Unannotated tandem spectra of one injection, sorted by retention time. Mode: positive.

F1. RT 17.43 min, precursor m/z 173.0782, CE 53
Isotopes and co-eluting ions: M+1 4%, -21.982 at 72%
74.2329	30
86.0970	100
154.1169	39
161.3358	38
173.0794	84

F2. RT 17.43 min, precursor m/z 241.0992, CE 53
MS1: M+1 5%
67.9577	14
84.0071	15
127.0126	100
128.0163	72
241.1015	20

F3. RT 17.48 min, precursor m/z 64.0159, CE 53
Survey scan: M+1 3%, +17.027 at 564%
51.7898	64
64.0186	100

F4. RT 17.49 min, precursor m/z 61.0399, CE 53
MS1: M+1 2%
51.6924	2
61.0401	100

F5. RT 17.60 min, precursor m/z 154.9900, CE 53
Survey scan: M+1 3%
65.9331	27
70.8767	25
72.9373	26
90.0949	100
111.0922	30
114.0916	38

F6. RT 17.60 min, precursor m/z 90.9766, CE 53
54.3166	66
56.2431	56
62.1046	61
73.0844	100
86.4795	70

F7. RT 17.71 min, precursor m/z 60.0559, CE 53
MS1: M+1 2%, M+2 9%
60.0449	16
60.0561	100
60.0812	22

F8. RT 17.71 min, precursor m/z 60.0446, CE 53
60.0449	16
60.0561	100
60.0812	23

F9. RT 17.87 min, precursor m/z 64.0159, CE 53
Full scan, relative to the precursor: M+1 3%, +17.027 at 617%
52.4695	89
60.2893	76
64.0186	100

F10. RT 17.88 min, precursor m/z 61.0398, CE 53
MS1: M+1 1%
54.6602	2
56.9854	2
61.0401	100

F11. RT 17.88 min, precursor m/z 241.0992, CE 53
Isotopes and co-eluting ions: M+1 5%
109.9078	16
127.0128	69
128.0161	100
229.8693	23

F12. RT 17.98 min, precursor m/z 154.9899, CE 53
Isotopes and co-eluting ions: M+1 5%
78.8921	41
90.0948	100
90.9482	55
114.0917	61
152.8211	51

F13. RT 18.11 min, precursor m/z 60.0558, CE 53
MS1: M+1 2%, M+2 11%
60.0449	19
60.0561	100
60.0812	22

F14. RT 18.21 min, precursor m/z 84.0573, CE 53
55.0549	21
56.0500	100
67.0545	12
73.8901	10

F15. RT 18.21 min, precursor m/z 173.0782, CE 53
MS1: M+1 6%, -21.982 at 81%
84.4869	24
86.0967	100
103.3421	29
156.1601	27

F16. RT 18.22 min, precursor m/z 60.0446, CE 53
60.0449	17
60.0561	100
60.0813	24

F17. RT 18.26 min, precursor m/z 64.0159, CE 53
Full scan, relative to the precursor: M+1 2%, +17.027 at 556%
57.1025	97
57.8775	100

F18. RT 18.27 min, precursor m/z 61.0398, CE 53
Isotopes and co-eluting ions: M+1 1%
57.6193	1
58.3658	1
61.0401	100

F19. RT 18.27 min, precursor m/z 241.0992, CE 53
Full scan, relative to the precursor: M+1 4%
54.0670	14
127.0131	61
128.0165	100
241.1004	19

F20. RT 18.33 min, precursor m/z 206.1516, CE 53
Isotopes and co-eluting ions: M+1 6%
58.0656	98
70.0655	93
84.0810	100
91.9505	64
119.0193	63
121.1412	39
206.1530	55

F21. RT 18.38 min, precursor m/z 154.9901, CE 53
71.1059	65
72.9372	100
114.0926	84
126.0242	66

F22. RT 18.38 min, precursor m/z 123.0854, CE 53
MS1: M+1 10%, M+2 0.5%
77.0917	30
80.0496	66
88.8873	27
96.0446	100
107.9899	29

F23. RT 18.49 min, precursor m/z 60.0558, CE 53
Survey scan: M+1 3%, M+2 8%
60.0449	18
60.0561	100
60.0812	22

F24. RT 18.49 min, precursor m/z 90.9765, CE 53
73.0844	100
84.9326	46
85.1120	42

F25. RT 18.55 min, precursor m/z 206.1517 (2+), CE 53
58.0656	43
60.0812	11
70.0654	27
84.0809	41
125.0158	100
128.0628	9
165.0116	13
179.0632	13
206.1528	18
241.1550	18

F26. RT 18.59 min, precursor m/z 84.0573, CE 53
56.0500	100
56.9919	11
60.0812	12

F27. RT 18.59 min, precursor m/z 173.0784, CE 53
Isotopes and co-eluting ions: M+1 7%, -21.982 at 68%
63.9040	46
86.0966	100
92.8872	45
129.1523	45
166.8860	41
173.0787	82

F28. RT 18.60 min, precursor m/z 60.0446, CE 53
60.0449	18
60.0561	100
60.0813	23

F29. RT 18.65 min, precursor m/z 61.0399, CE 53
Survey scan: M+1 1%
61.0401	100
61.0845	3

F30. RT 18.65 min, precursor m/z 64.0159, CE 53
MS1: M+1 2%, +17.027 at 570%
55.8703	85
56.7323	100
58.9330	77
61.3605	85
62.1656	86

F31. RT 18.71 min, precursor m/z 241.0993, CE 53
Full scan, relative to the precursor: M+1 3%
57.9411	14
58.0759	17
93.8749	19
127.0125	100
128.0162	59
160.8342	18
234.1242	19
241.1009	24

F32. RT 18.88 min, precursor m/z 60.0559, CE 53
60.0449	20
60.0561	100
60.0813	28

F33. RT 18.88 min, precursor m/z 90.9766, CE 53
58.2130	37
67.8547	35
73.0844	100

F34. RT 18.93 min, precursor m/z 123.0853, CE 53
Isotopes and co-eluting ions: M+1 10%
52.7978	20
53.1386	19
56.2763	20
80.0496	73
92.4244	25
96.0446	100
109.0167	27

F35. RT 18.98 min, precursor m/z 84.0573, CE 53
56.0500	100
74.0695	14
74.0967	14
84.0563	17

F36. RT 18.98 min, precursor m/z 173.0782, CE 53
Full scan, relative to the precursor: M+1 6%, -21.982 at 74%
53.0883	24
64.8611	28
86.0967	100
173.0796	46

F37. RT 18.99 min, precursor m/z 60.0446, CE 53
60.0449	19
60.0561	100
60.0813	24

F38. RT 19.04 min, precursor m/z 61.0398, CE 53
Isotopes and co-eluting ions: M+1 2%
61.0401	100
61.0846	3

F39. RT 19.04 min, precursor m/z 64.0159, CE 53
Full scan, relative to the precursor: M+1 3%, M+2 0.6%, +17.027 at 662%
50.3588	80
53.9465	80
54.0161	81
54.0681	82
54.5871	100
55.7637	81
56.4736	94
60.7023	81
61.0596	91
62.1921	80

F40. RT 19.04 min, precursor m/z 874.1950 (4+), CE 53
614.0852	28
679.5272	31
864.0912	30
1093.5624	81
1093.9006	100
1094.2231	79
1314.4075	39
1488.4425	35
2161.1301	40
2294.1497	44

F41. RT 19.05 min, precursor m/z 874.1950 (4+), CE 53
299.5127	20
352.6458	19
357.6556	17
596.8158	22
1012.4981	24
1093.2340	53
1093.5518	100
1093.8899	86
1094.2319	79
1401.3728	22

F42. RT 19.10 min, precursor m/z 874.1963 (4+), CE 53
304.1287	16
310.1410	16
318.9064	16
339.5337	17
358.2356	16
1093.5692	64
1093.8942	82
1094.2190	100
1094.5708	40
1793.6084	26

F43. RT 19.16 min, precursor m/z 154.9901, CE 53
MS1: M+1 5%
55.5843	71
59.5151	76
61.8523	95
62.2973	100
93.3895	92
96.5851	90
102.2754	82
109.8575	88
118.2842	88
130.2965	80

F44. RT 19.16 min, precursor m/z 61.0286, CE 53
61.0289	15
61.0401	100
61.0845	4
61.3188	2

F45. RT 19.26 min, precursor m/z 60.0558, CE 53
60.0448	23
60.0561	100
60.0812	31

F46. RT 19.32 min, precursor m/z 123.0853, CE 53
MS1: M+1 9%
50.7646	22
80.0498	64
88.0247	24
96.0447	100
101.2695	27
103.6968	28

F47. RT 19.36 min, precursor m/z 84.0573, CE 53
52.9567	12
56.0500	100

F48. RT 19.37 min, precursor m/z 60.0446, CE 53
60.0449	22
60.0561	100
60.0812	28

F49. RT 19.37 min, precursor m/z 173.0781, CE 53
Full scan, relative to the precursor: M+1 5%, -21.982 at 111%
56.1967	18
60.3590	21
63.1258	22
63.5179	21
75.4434	23
77.2350	21
78.8176	23
86.0967	100
147.4135	25
173.0789	49

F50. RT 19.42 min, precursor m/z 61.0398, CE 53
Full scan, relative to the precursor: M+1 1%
51.2527	1
55.2486	1
61.0401	100

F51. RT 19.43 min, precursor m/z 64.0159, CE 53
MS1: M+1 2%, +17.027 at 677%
50.5890	99
52.3655	100

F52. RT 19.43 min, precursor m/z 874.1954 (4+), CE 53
325.8126	18
330.0300	22
476.3982	23
758.0421	20
1093.5811	100
1093.8915	58
2428.4111	27

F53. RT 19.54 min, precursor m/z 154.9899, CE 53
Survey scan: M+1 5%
50.7724	44
55.7372	45
62.4929	52
64.2846	56
111.0921	82
114.0914	100
117.4169	61
144.5596	53

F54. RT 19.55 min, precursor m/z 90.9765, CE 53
51.4605	33
59.8307	38
60.5887	44
73.0845	100
73.9566	37
76.5209	41
81.4611	46
89.4689	38

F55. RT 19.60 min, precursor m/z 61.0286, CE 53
57.5722	13
61.0289	100

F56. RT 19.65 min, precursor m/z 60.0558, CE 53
60.0449	28
60.0561	100
60.0812	33

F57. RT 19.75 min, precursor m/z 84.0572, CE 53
55.0754	17
56.0500	100
74.0969	14
84.0569	15

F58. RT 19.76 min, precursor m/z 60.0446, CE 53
57.9273	2
60.0449	100

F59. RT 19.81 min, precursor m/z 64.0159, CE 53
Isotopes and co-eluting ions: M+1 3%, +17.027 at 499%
64.0185	100

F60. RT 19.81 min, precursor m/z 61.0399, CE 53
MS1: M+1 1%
51.6609	1
61.0401	100

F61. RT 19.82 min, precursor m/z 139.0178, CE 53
56.9654	72
57.4153	74
63.1621	79
64.5836	80
77.5294	81
92.1551	100

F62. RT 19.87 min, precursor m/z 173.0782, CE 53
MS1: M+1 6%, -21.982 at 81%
86.0968	100
87.9576	43
91.9508	61
127.8275	46

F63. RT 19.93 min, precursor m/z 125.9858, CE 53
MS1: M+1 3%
53.0048	79
53.7313	77
67.8891	100
71.1567	93

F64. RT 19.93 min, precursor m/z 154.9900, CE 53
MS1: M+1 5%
57.4548	78
63.0998	69
72.9376	100
87.4158	74
99.3755	87
119.5874	81

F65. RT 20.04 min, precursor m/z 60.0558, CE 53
60.0449	22
60.0561	100
60.0812	29

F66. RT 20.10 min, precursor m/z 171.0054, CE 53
55.0547	48
72.0446	100
89.0713	37
114.9741	8

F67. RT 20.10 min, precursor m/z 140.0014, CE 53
55.9845	97
58.6064	91
82.1991	95
85.7006	100

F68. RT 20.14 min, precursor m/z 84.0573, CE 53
56.0500	100
62.9876	15
64.0325	17
74.9240	15

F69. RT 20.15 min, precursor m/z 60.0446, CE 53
60.0448	22
60.0561	100
60.0812	30

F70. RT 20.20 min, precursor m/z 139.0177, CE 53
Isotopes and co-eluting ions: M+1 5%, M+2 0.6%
54.5592	19
55.3952	23
56.9652	100
57.2923	17
57.7157	17
61.3959	21
73.9945	20
86.8621	18
87.7464	22
118.4952	25

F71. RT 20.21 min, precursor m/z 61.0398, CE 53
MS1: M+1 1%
52.4382	1
58.1130	1
61.0401	100

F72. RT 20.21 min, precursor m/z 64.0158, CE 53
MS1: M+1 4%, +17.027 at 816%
58.8052	100

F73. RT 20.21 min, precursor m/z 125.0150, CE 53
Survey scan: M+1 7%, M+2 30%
109.0771	60
125.0156	100

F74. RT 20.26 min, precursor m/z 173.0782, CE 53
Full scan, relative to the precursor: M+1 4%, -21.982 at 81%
51.0044	37
52.1380	35
53.3837	41
53.6884	37
63.7343	45
86.0966	100
132.6933	39
160.2849	42
173.0789	78

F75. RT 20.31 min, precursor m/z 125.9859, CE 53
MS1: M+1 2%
50.1492	92
56.6752	92
65.9174	100
73.6234	96
75.5168	90

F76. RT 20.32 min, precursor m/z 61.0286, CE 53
51.7785	12
61.0289	100

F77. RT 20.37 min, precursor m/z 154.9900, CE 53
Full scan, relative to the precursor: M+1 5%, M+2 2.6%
52.6656	85
95.4837	82
122.6019	94
133.2041	91
142.4185	100

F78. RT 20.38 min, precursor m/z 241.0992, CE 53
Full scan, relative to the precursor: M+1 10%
79.0432	18
91.9525	18
121.1178	18
127.0126	80
128.0161	100
129.0662	24
207.8108	20
241.1001	29

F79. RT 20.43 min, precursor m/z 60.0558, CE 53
60.0449	21
60.0561	100
60.0812	29

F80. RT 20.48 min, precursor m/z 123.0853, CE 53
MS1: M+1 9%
67.6178	16
76.1451	16
80.0497	63
81.0531	22
87.7573	17
96.0445	100
102.6377	20

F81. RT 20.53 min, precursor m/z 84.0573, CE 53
56.0500	100
79.9632	19

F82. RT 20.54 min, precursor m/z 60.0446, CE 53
60.0449	22
60.0561	100
60.0812	28

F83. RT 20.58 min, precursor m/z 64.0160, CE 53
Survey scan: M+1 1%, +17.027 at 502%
50.0884	80
57.1353	78
60.1581	82
60.6205	100

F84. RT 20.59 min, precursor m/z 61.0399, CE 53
50.4479	1
50.6050	1
51.3533	2
61.0401	100

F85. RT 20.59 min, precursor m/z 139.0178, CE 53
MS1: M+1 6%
56.9336	30
56.9652	100
102.3361	39
119.2568	35

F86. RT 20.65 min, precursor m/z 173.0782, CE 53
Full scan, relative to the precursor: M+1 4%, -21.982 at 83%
52.3726	35
60.5290	34
61.7197	33
71.1013	41
78.1603	37
86.0972	100
173.0797	56

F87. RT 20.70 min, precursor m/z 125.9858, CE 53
58.9415	75
106.0378	100

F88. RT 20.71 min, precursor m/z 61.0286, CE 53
61.0288	13
61.0401	100
61.0846	5

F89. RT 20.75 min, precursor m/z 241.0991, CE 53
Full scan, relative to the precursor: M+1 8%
90.9472	18
127.0127	100
128.0159	94
140.8457	18
223.0901	22
241.0984	28

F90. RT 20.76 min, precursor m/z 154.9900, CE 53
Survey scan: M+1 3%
72.9373	100
89.1239	66
114.0920	88

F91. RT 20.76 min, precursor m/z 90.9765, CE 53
68.3059	73
73.0846	100
78.4429	62

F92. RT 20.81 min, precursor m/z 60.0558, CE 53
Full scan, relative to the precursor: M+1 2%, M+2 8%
60.0449	22
60.0561	100
60.0812	27

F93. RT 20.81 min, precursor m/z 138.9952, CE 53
56.9653	100
57.2239	35
68.6232	40
73.8344	47
89.4450	45
89.5179	54
101.6116	45
107.5641	40
112.6166	46
113.5141	45

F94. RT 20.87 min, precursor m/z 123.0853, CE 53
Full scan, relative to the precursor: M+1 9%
80.0498	80
81.8974	20
96.0447	100
109.0322	19

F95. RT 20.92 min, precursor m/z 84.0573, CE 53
55.0184	18
56.0500	100

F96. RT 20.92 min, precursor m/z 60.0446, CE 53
60.0449	22
60.0561	100
60.0813	27

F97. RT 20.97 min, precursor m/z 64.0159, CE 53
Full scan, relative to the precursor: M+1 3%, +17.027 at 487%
64.0186	100

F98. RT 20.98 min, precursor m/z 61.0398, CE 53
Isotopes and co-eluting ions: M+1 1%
50.5920	1
54.4956	1
54.5939	2
61.0401	100

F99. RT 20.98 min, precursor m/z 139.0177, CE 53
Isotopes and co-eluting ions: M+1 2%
53.9046	59
56.9652	65
74.3051	51
79.3542	51
92.1107	100

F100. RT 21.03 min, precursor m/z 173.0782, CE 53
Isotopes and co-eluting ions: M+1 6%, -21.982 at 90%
56.2539	55
86.0966	100
91.9786	63
133.5498	74
152.5552	62
161.6364	64
173.0799	86

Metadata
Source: Rattus norvegicus
Mass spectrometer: Thermo Q Exactive Orbitrap
Preparation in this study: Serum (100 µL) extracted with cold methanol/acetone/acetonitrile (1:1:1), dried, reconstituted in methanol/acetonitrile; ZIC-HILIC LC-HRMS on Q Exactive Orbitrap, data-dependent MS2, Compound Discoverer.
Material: serum
Health: control (group housed)
Time: 3 weeks treatment
Treatment: vehicle (saline)
Sample: group: Control
Project: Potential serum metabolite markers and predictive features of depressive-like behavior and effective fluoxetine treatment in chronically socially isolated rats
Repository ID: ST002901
